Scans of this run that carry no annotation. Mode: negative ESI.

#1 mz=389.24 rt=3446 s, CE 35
(205.33,111); (214.97,65); (224.96,100); (243.14,78); (253.07,177); (289.39,86); (293.07,604); (303.68,155); (306.94,82); (311.01,193); (320.83,92); (321.96,80); (331.31,66); (343.04,338); (345.70,377); (347.15,263); (353.18,132); (359.14,103); (361.29,129); (370.21,107); (371.27,1000); (373.95,61)

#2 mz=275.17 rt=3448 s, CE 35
(231.08,28); (239.01,21); (257.26,1000); (259.17,21)

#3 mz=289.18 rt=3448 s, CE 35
(245.07,22); (271.28,1000)

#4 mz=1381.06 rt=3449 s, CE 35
(1292.67,710); (1335.38,1000)

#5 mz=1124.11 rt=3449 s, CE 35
(1059.99,274); (1105.00,730); (1105.83,1000); (1116.87,352)

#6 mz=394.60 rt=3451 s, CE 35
(182.85,87); (265.10,206); (276.23,203); (283.89,232); (295.05,191); (296.18,150); (307.51,468); (310.90,303); (313.33,114); (315.20,304); (332.00,235); (335.66,224); (337.29,248); (348.01,262); (349.30,564); (350.20,115); (351.19,392); (358.06,1000); (359.12,303); (375.66,147); (377.04,465); (394.85,79)

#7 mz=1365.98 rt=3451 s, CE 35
(1347.40,524); (1348.27,1000)

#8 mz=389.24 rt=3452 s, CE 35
(126.73,78); (145.00,98); (228.86,105); (267.55,90); (285.32,80); (289.52,185); (293.03,386); (295.21,85); (309.33,151); (315.12,109); (317.20,181); (331.26,275); (343.22,633); (344.83,582); (346.01,102); (348.29,100); (352.23,223); (353.09,197); (355.18,101); (371.15,1000); (371.97,107); (373.09,85)

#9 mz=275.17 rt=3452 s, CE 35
(230.97,30); (257.24,1000); (259.23,35)

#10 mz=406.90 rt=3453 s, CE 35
(160.10,32); (293.10,100); (310.92,1000); (327.56,29); (339.46,22); (348.98,38); (361.35,40); (364.18,21); (370.83,81); (389.08,473)

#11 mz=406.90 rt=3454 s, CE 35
(162.95,28); (292.91,213); (308.98,26); (310.91,1000); (343.36,25); (360.28,113); (361.20,73); (371.36,67); (389.01,437)

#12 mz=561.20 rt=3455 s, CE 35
(291.06,347); (331.42,175); (373.55,202); (387.10,181); (415.15,169); (425.97,545); (460.34,175); (471.06,223); (496.97,251); (501.48,155); (502.62,273); (514.25,626); (515.11,495); (517.40,436); (524.12,260); (530.84,208); (533.97,185); (537.80,488); (541.47,454); (542.78,1000); (543.55,995); (545.56,290)

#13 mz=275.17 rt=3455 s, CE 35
(230.98,56); (257.27,1000)

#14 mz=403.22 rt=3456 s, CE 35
(183.32,112); (187.34,123); (199.35,82); (207.22,82); (230.85,95); (233.41,168); (274.04,166); (289.04,112); (291.40,76); (311.08,123); (327.96,135); (339.55,69); (341.46,109); (357.18,1000); (358.91,358); (360.05,61); (367.13,181); (368.05,317); (374.46,261); (384.14,167); (385.00,800); (386.16,228)

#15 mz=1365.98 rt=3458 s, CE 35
(1153.97,736); (1318.70,1000)

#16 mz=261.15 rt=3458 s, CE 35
(217.02,35); (243.14,1000); (245.13,21)

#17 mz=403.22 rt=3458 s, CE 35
(159.28,215); (213.35,357); (217.14,220); (227.12,144); (279.17,243); (288.94,220); (299.38,188); (303.36,147); (307.08,149); (310.96,157); (334.95,376); (339.11,399); (343.22,158); (356.61,443); (357.26,1000); (359.46,355); (365.34,264); (367.22,695); (374.51,203); (384.71,673); (385.34,957); (385.99,424)

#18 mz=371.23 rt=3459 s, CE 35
(199.12,37); (275.32,27); (283.14,234); (291.24,54); (311.43,35); (312.04,34); (325.31,66); (327.21,61); (334.30,25); (336.03,202); (341.23,57); (353.28,1000); (354.15,29)

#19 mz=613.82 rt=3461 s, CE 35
(304.95,69); (311.01,99); (327.25,75); (386.44,86); (409.94,231); (485.42,152); (515.54,374); (524.31,385); (540.41,53); (545.08,126); (550.74,84); (554.19,267); (560.29,125); (567.27,370); (569.72,74); (575.79,73); (577.45,110); (582.72,371); (584.92,172); (594.90,1000); (595.88,388); (604.90,251)

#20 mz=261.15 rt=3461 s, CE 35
(215.02,44); (243.12,1000)

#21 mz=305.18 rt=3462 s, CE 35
(174.89,60); (215.14,23); (227.22,54); (235.81,23); (239.88,25); (243.42,75); (251.28,24); (259.23,59); (269.14,204); (285.39,50); (286.59,104); (287.27,1000)

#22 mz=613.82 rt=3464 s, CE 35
(272.08,145); (285.17,116); (299.25,349); (303.24,164); (346.75,144); (361.11,238); (426.14,123); (482.09,227); (512.85,158); (517.29,675); (518.19,299); (522.62,172); (537.26,411); (542.18,256); (555.44,348); (566.99,448); (569.13,1000); (576.12,135); (577.25,456); (583.91,943); (595.80,630); (598.81,277)

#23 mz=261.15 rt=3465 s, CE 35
(217.02,24); (243.14,1000); (243.97,25); (245.17,25)

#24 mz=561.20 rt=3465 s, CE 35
(273.13,255); (343.95,148); (376.30,76); (389.58,274); (398.05,101); (415.08,173); (419.09,272); (455.26,153); (465.44,333); (469.05,105); (480.99,156); (495.40,312); (512.88,233); (514.92,1000); (515.60,327); (516.74,80); (518.13,105); (519.07,156); (541.35,74); (542.40,245); (543.17,249); (543.92,268)

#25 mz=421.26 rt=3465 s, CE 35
(152.01,68); (211.02,77); (262.98,466); (273.10,78); (275.62,77); (316.96,77); (325.36,480); (327.11,128); (336.10,124); (339.50,220); (345.26,175); (357.38,287); (359.15,158); (360.27,86); (361.33,144); (375.29,1000); (377.07,526); (385.46,173); (386.19,301); (392.18,69); (403.37,604); (412.04,169)

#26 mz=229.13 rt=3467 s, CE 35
(74.93,133); (92.95,186); (97.00,39); (108.92,21); (129.01,62); (169.04,566); (183.12,71); (185.07,571); (187.28,30); (193.00,93); (201.31,36); (211.08,1000); (213.15,712); (229.34,49)

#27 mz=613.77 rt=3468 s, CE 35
(222.81,129); (319.67,189); (406.15,160); (440.33,372); (457.21,117); (480.78,142); (482.90,151); (511.08,384); (531.19,225); (551.18,166); (554.89,166); (567.60,1000); (569.17,253); (570.58,180); (572.92,104); (584.41,218); (590.03,146); (595.13,371); (595.80,221); (596.44,424); (597.75,128); (613.97,116)

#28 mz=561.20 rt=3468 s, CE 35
(227.35,97); (231.15,179); (260.33,68); (274.20,93); (325.19,329); (361.30,80); (377.29,115); (431.32,88); (451.64,80); (462.52,163); (465.36,141); (489.26,71); (493.04,98); (500.12,101); (515.33,172); (517.12,236); (524.87,171); (526.01,66); (538.06,492); (543.16,1000); (543.95,214); (561.14,410)

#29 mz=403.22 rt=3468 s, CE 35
(161.80,62); (171.75,96); (186.98,86); (199.41,99); (261.75,47); (271.37,109); (273.30,60); (285.28,231); (305.23,69); (314.98,59); (323.49,74); (325.37,57); (329.19,47); (339.45,70); (351.26,70); (353.18,106); (357.14,1000); (359.26,171); (367.11,450); (381.27,196); (385.17,782); (385.97,436)

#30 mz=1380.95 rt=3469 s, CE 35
(1297.95,1000); (1362.67,473)

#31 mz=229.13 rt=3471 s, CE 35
(74.81,64); (92.93,130); (113.09,32); (114.92,33); (140.99,24); (165.02,34); (168.18,35); (169.09,538); (173.14,40); (182.97,76); (185.17,636); (186.80,30); (193.26,61); (195.12,37); (200.93,25); (209.16,50); (211.19,557); (213.14,1000)

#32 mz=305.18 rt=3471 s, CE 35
(133.16,20); (149.21,38); (174.93,68); (227.15,83); (243.30,147); (259.17,31); (261.12,134); (269.18,77); (271.31,34); (275.18,26); (277.32,21); (287.15,1000); (288.20,91); (290.10,52)

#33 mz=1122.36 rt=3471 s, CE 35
(803.53,417); (852.33,1000); (960.59,239); (1002.69,187); (1008.01,382); (1045.94,148); (1103.78,405)

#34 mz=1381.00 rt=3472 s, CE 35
(1288.57,1000); (1308.69,273); (1362.26,427)

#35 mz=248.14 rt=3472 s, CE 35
(229.11,40); (230.12,1000); (232.08,27)

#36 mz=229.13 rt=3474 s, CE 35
(75.03,146); (92.92,239); (114.73,22); (125.26,29); (129.16,59); (151.23,58); (156.94,38); (167.13,101); (168.31,124); (169.13,715); (171.14,26); (183.01,127); (185.10,644); (187.23,59); (193.25,98); (195.17,48); (201.17,146); (209.30,25); (211.09,1000); (212.51,134); (213.21,934)

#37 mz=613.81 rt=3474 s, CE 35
(293.12,427); (311.28,776); (329.19,250); (407.30,639); (421.49,355); (460.29,257); (467.25,438); (500.16,699); (508.38,353); (517.14,306); (525.50,215); (544.23,293); (567.79,856); (569.29,226); (570.36,316); (577.01,204); (578.13,651); (582.06,346); (584.26,323); (595.25,1000); (604.85,865); (614.16,535)

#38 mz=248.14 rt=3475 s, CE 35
(229.41,124); (230.19,1000)

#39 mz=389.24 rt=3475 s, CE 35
(159.22,67); (218.98,140); (228.83,67); (260.18,65); (275.35,59); (289.47,62); (292.98,229); (293.94,173); (295.39,57); (320.88,88); (325.19,98); (329.14,67); (331.13,231); (343.17,720); (345.16,121); (346.26,85); (353.07,138); (357.87,122); (370.27,105); (371.25,1000); (372.26,131); (373.45,270)

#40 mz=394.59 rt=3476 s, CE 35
(196.02,193); (197.00,121); (224.10,176); (230.85,312); (238.11,225); (258.28,122); (302.16,399); (306.96,502); (314.18,113); (326.93,276); (333.23,146); (337.97,231); (348.20,471); (349.16,522); (350.28,619); (351.24,532); (358.24,1000); (359.11,367); (364.76,882); (376.21,652); (377.43,341); (382.50,155)

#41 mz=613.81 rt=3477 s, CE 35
(239.71,208); (309.03,230); (311.20,367); (380.97,170); (453.90,321); (493.19,240); (499.10,354); (550.12,225); (554.25,260); (555.65,228); (566.83,193); (567.52,447); (568.23,449); (568.96,146); (572.20,193); (579.04,275); (589.90,306); (595.37,1000); (596.01,760); (603.95,148); (607.41,203); (613.76,192)

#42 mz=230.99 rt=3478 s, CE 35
(129.09,26); (169.19,67); (170.27,97); (171.07,187); (182.80,26); (185.03,209); (186.21,34); (187.14,198); (188.86,45); (194.89,50); (202.01,24); (202.93,27); (213.01,1000); (214.38,61); (215.17,242)

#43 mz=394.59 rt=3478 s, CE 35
(167.00,161); (187.57,279); (240.24,180); (260.79,159); (281.01,248); (301.99,145); (311.05,282); (315.13,358); (330.81,279); (335.99,269); (337.17,652); (349.27,319); (350.13,382); (351.11,1000); (352.02,165); (354.29,145); (356.42,140); (358.29,419); (359.35,212); (368.03,219); (376.23,754); (377.15,599)

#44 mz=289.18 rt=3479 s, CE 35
(271.20,1000); (273.19,40)

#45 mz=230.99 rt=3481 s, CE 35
(87.01,37); (141.45,35); (159.09,20); (169.12,58); (170.06,32); (171.06,45); (173.24,56); (185.06,66); (186.10,117); (187.06,121); (204.81,47); (213.13,1000); (214.23,86); (215.14,21)

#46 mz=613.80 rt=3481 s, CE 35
(269.12,181); (299.36,65); (310.99,132); (484.24,63); (497.49,53); (518.14,342); (520.76,141); (522.21,139); (525.73,114); (540.55,111); (545.19,60); (556.28,146); (563.33,583); (567.54,1000); (568.54,957); (576.94,114); (591.06,249); (595.52,743); (596.76,242); (598.02,92); (605.13,500); (605.85,334)

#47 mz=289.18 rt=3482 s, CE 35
(245.08,57); (246.07,24); (271.26,1000); (273.25,45)

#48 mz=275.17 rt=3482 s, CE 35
(230.96,22); (257.18,1000)

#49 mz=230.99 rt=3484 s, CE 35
(74.90,35); (76.69,52); (130.87,26); (142.97,50); (151.17,67); (169.30,51); (180.94,59); (185.14,71); (186.18,52); (187.14,172); (189.24,22); (194.84,55); (212.04,29); (213.12,1000); (214.14,53); (215.11,91)

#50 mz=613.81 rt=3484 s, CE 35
(310.95,129); (341.14,371); (360.40,315); (398.98,307); (406.20,167); (422.83,165); (484.18,159); (517.92,279); (528.59,170); (529.26,282); (534.61,161); (542.11,348); (545.15,249); (558.58,182); (567.24,337); (569.56,968); (572.74,208); (575.52,257); (577.72,144); (594.88,1000); (595.57,320); (604.31,275)

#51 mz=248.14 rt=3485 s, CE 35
(229.27,124); (230.12,1000)

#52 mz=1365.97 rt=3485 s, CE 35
(1303.32,1000)

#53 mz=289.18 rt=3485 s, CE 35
(245.21,41); (271.26,1000); (272.36,23); (273.21,45)

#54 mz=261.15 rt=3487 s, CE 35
(243.12,1000); (244.11,25)

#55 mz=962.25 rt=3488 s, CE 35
(455.40,359); (566.70,211); (657.25,298); (884.39,140); (898.37,1000); (906.75,680); (921.19,323); (938.44,621); (943.66,290)

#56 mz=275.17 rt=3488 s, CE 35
(229.14,20); (257.19,1000); (259.16,32)

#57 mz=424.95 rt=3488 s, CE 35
(170.57,48); (299.24,26); (313.22,52); (334.99,143); (339.23,101); (354.37,28); (355.94,99); (356.99,107); (361.32,134); (362.17,107); (365.21,67); (371.26,170); (377.17,43); (379.28,95); (379.93,206); (382.08,88); (386.84,35); (388.99,252); (394.19,36); (395.36,33); (407.02,1000); (415.13,109)

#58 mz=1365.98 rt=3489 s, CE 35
(1292.35,1000)

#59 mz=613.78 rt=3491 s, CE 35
(276.99,274); (308.97,211); (342.98,169); (432.62,290); (441.11,325); (459.38,417); (466.04,367); (470.87,375); (484.38,177); (523.10,188); (534.47,559); (546.87,176); (553.28,197); (562.00,351); (567.12,654); (567.90,456); (570.41,610); (590.90,1000); (595.97,736); (596.97,161); (600.21,916); (603.95,296)

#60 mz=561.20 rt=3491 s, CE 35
(234.91,388); (289.20,201); (325.37,244); (330.37,252); (342.90,312); (391.15,207); (407.14,364); (431.22,259); (471.06,197); (480.30,217); (492.18,282); (497.34,842); (499.08,339); (507.33,325); (514.89,853); (515.95,832); (519.34,368); (524.61,381); (529.05,839); (542.32,377); (543.24,1000); (551.83,352)

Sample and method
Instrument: LTQ-FT (Thermo Fisher Scientific)
Run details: blank or medium control
Project: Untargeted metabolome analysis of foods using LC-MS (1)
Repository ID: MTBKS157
